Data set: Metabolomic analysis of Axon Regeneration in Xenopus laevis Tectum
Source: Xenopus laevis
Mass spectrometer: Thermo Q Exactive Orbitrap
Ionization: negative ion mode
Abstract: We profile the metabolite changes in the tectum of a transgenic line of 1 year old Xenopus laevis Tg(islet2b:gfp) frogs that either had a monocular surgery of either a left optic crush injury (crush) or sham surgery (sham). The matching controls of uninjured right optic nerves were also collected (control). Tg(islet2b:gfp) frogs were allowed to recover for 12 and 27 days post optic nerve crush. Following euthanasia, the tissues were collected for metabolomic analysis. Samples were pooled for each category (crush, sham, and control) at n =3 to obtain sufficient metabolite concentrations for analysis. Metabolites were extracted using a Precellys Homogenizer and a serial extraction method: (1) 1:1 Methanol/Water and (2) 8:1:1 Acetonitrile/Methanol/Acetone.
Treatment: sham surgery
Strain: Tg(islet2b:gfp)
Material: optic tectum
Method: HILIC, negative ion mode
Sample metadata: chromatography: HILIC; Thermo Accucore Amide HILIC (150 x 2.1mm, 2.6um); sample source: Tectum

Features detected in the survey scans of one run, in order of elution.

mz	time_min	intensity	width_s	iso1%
179.841	4.46	3.7e3	5	-
104.953	4.46	3.5e3	9	-
154.898	4.46	2.2e3	21	-
175.048	4.46	2.1e3	18	-
110.898	4.46	1.7e3	21	-
789.552	4.46	1.7e3	6	-
267.953	4.46	1.4e3	18	-
306.919	4.46	1.3e3	6	-
193.873	4.48	1.1e3	36	-
196.811	4.50	2.7e4	16	-
176.042	4.51	3.2e4	4	-
92.006	4.51	3.0e4	5	-
190.928	4.51	2.4e4	8	-
194.103	4.51	2.4e4	9	-
180.899	4.51	2.3e4	9	-
184.074	4.51	2.1e4	4	6
92.927	4.51	1.4e4	4	-
93.007	4.51	1.3e4	5	-
128.959	4.51	1.2e4	9	-
189.931	4.51	7.8e3	12	-
94.924	4.51	6.6e3	5	-
107.993	4.51	6.3e3	5	-
178.039	4.51	4.6e3	10	-
789.532	4.51	2.7e3	20	-
87.727	4.51	2.2e3	17	-
128.998	4.51	1.8e3	10	-
120.927	4.51	1.4e3	21	-
228.994	4.51	1.4e3	9	-
82.953	4.55	1.7e4	7	-
114.989	4.57	1.2e3	26	-
166.832	4.60	3.3e4	12	-
219.855	4.60	3.1e4	6	-
172.867	4.60	2.9e4	10	-
159.844	4.60	2.6e4	7	-
180.972	4.60	2.5e4	4	-
259.816	4.60	2.0e4	4	-
248.961	4.60	1.6e4	7	-
223.849	4.60	1.2e4	4	-
169.873	4.60	1.2e4	23	-
499.724	4.60	1.0e4	31	-
189.858	4.60	1.0e4	27	-
174.955	4.60	9.7e3	15	-
179.902	4.60	9.6e3	13	-
497.727	4.60	9.6e3	12	-
171.870	4.60	9.5e3	4	-
137.008	4.60	8.9e3	7	-
136.909	4.60	7.1e3	4	-
316.948	4.60	6.8e3	14	-
164.927	4.60	6.7e3	8	-
163.846	4.60	6.6e3	4	-
179.841	4.60	6.5e3	4	-
128.877	4.60	6.1e3	7	-
265.851	4.60	5.7e3	6	-
264.935	4.60	4.0e3	16	-
495.730	4.60	3.8e3	30	-
258.819	4.60	3.4e3	14	-
184.886	4.60	3.2e3	29	-
253.827	4.60	3.2e3	18	-
194.915	4.60	3.1e3	15	-
195.804	4.60	3.0e3	6	-
503.718	4.60	2.9e3	13	-
145.941	4.60	2.9e3	9	-
125.872	4.60	2.8e3	7	-
261.813	4.60	2.8e3	10	-
138.906	4.60	2.6e3	7	-
245.947	4.60	2.4e3	6	-
332.922	4.60	2.3e3	18	-
125.883	4.60	2.2e3	14	-
249.942	4.60	1.9e3	7	-
307.773	4.60	1.5e3	8	-
229.884	4.60	1.4e3	36	-
568.269	4.60	1.3e3	8	-
135.970	4.60	1.2e3	13	-
204.944	4.62	5.3e3	8	-
188.933	4.62	3.2e3	8	-
87.725	4.64	2.2e3	10	-
789.523	4.64	2.0e3	36	-
352.073	4.64	1.9e3	5	-
187.860	4.65	2.2e4	9	-
184.074	4.65	1.2e4	7	-
146.938	4.65	1.1e4	8	-
126.880	4.65	9.6e3	8	-
197.803	4.65	8.5e3	9	-
165.836	4.65	8.2e3	8	-
174.864	4.65	4.4e3	16	-
256.822	4.65	2.8e3	12	-
192.928	4.65	2.8e3	22	-
127.869	4.65	1.8e3	10	-
166.835	4.65	1.7e3	30	-
326.830	4.65	1.7e3	15	-
182.899	4.65	1.5e3	21	-
174.868	4.65	1.4e3	28	-
167.836	4.69	1.6e3	10	-
92.006	4.71	1.5e4	4	-
102.956	4.71	9.0e3	3	-
92.927	4.71	8.3e3	5	-
93.007	4.71	6.9e3	4	-
94.924	4.71	5.0e3	4	-
208.837	4.71	2.2e3	14	-
87.728	4.71	1.3e3	28	-
296.744	4.72	1.3e3	14	-
87.726	4.74	1.5e3	10	-
248.961	4.78	1.1e4	4	-
136.909	4.78	6.4e3	4	-
305.776	4.78	1.3e3	20	-
172.870	4.78	1.1e3	8	-
257.819	4.85	3.3e4	4	-
219.855	4.85	1.9e4	4	-
159.844	4.85	1.8e4	4	-
187.860	4.85	1.6e4	14	-
221.852	4.85	1.5e4	10	-
189.931	4.85	7.7e3	6	-
128.959	4.85	6.6e3	4	-
176.042	4.85	6.3e3	9	-
223.849	4.85	6.0e3	4	-
184.074	4.85	5.0e3	4	-
128.877	4.85	4.3e3	17	-
411.653	4.85	3.5e3	21	-
258.916	4.85	3.1e3	25	-
195.816	4.85	2.5e3	7	-
178.904	4.85	2.4e3	13	-
180.972	4.90	1.7e4	7	-
413.650	4.90	4.2e3	20	-
194.915	4.90	2.8e3	9	-
191.855	4.90	2.0e3	25	-
125.899	4.90	1.8e3	13	-
127.000	4.90	1.6e3	20	-
154.898	4.90	1.2e3	10	-
92.927	4.93	1.0e4	4	-
92.006	4.93	9.2e3	4	-
102.956	4.93	7.8e3	7	-
105.018	4.93	5.6e3	4	-
136.909	4.93	5.2e3	18	-
180.899	4.95	2.5e4	4	-
187.860	4.95	1.5e4	9	-
235.084	4.95	4.8e3	25	-
164.839	4.95	3.4e3	8	-
437.687	4.95	3.3e3	16	-
789.541	4.95	2.4e3	18	-
240.855	4.95	1.6e3	18	-
315.804	4.95	1.3e3	13	-
239.858	4.95	1.2e3	13	-
249.942	4.95	1.1e3	18	-
87.727	4.97	1.5e3	44	-
471.710	4.98	2.0e3	8	-
87.732	4.98	1.1e3	13	-
87.730	5.00	1.9e3	13	-
134.864	5.02	3.0e4	6	-
248.961	5.02	1.4e4	4	-
92.927	5.02	1.4e4	7	-
259.816	5.02	1.0e4	5	-
441.681	5.02	8.4e3	16	-
94.924	5.02	7.5e3	7	-
439.685	5.02	7.4e3	13	-
316.948	5.02	7.2e3	7	-
174.045	5.02	6.0e3	5	-
105.018	5.02	5.7e3	6	-
104.953	5.02	5.4e3	7	-
248.887	5.02	5.1e3	6	-
443.679	5.02	4.9e3	16	-
162.835	5.02	4.3e3	6	-
170.943	5.02	4.1e3	8	-
152.883	5.02	3.4e3	12	-
238.858	5.02	3.4e3	10	-
150.886	5.02	3.3e3	14	-
415.647	5.02	3.2e3	15	-
418.606	5.02	3.1e3	14	-
220.798	5.02	2.8e3	14	-
467.716	5.02	2.8e3	13	-
168.875	5.02	2.7e3	29	-
218.800	5.02	2.7e3	12	-
244.096	5.02	2.3e3	9	-
308.770	5.02	2.3e3	34	-
332.922	5.02	2.3e3	8	-
416.609	5.02	2.2e3	14	-
316.801	5.02	2.1e3	17	-
445.676	5.02	2.1e3	18	-
253.827	5.02	2.1e3	14	-
214.135	5.02	1.9e3	7	-
160.915	5.02	1.9e3	19	-
306.773	5.02	1.8e3	14	-
420.603	5.02	1.7e3	13	-
114.989	5.02	1.7e3	12	-
242.943	5.02	1.6e3	15	-
247.890	5.02	1.5e3	26	-
250.884	5.02	1.4e3	22	-
140.912	5.02	1.3e3	17	-
87.731	5.04	1.5e3	14	-
80.973	5.05	2.9e3	12	-
237.861	5.05	1.6e3	9	-
344.979	5.05	1.5e3	24	-
87.726	5.07	1.8e3	7	-
158.990	5.09	9.6e3	8	-
170.872	5.12	1.3e3	22	-
132.867	5.14	2.9e4	4	-
134.864	5.14	2.0e4	5	-
190.928	5.14	1.6e4	6	-
257.819	5.14	1.4e4	4	-
255.822	5.14	1.3e4	4	-
108.901	5.14	8.7e3	5	-
